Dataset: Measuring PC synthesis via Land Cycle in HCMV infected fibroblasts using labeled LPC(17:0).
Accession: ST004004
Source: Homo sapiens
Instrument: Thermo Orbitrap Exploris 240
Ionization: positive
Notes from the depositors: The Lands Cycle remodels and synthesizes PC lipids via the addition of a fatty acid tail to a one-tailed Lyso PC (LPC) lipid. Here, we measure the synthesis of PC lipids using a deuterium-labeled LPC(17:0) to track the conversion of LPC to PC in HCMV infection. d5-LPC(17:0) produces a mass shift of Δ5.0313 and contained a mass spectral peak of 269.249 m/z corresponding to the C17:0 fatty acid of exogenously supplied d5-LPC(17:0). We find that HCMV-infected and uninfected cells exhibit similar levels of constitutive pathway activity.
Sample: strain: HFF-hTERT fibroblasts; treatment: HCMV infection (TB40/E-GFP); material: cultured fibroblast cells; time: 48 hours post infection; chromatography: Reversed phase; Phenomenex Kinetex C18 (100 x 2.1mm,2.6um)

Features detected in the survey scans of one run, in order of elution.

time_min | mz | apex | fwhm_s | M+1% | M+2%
8.38 | 808.665 | 2.6e5 | 5 | - | -
8.38 | 596.598 | 1.8e5 | 6 | - | -
8.38 | 1150.819 | 1.3e5 | 4 | - | -
8.38 | 818.564 | 1.0e5 | 6 | 69 | -
8.38 | 957.744 | 6.4e4 | 3 | - | -
8.38 | 845.609 | 5.7e4 | 6 | - | -
8.40 | 635.465 | 4.0e5 | 5 | 54 | -
8.40 | 636.557 | 3.3e5 | 7 | 45 | -
8.40 | 597.509 | 2.4e5 | 5 | 45 | -
8.40 | 601.522 | 2.2e5 | 10 | - | -
8.41 | 641.546 | 4.0e5 | 6 | - | -
8.41 | 1215.992 | 2.3e5 | 4 | 59 | -
8.41 | 1000.766 | 2.3e5 | 5 | 87 | 26
8.41 | 616.564 | 2.2e5 | 4 | 32 | -
8.41 | 687.478 | 2.1e5 | 4 | - | -
8.41 | 1022.747 | 2.0e5 | 4 | 64 | -
8.41 | 696.614 | 1.8e5 | 6 | 54 | -
8.41 | 858.681 | 1.2e5 | 4 | - | -
8.41 | 477.441 | 6.4e4 | 18 | - | -
8.42 | 594.582 | 4.1e5 | 4 | 36 | -
8.42 | 828.589 | 1.6e5 | 8 | 53 | -
8.42 | 737.713 | 9.8e4 | 3 | - | -
8.43 | 576.571 | 5.2e5 | 5 | 49 | -
8.43 | 806.606 | 3.2e5 | 7 | 55 | -
8.43 | 636.592 | 3.0e5 | 5 | 47 | -
8.43 | 637.623 | 1.5e5 | 3 | - | -
8.43 | 695.703 | 1.3e5 | 4 | - | -
8.43 | 651.614 | 1.1e5 | 3 | - | -
8.43 | 814.560 | 1.0e5 | 23 | - | -
8.43 | 399.338 | 6.8e4 | 8 | - | -
8.43 | 788.547 | 6.6e4 | 21 | - | -
8.43 | 295.191 | 6.0e4 | 6 | - | -
8.44 | 800.652 | 5.4e5 | 13 | - | -
8.44 | 822.598 | 4.2e5 | 7 | - | -
8.44 | 811.665 | 3.5e5 | 8 | 38 | -
8.44 | 812.698 | 2.7e5 | 4 | - | -
8.44 | 834.680 | 2.5e5 | 4 | - | -
8.44 | 861.682 | 2.1e5 | 8 | 61 | -
8.44 | 830.708 | 1.5e5 | 3 | 47 | -
8.44 | 852.691 | 1.0e5 | 3 | 56 | -
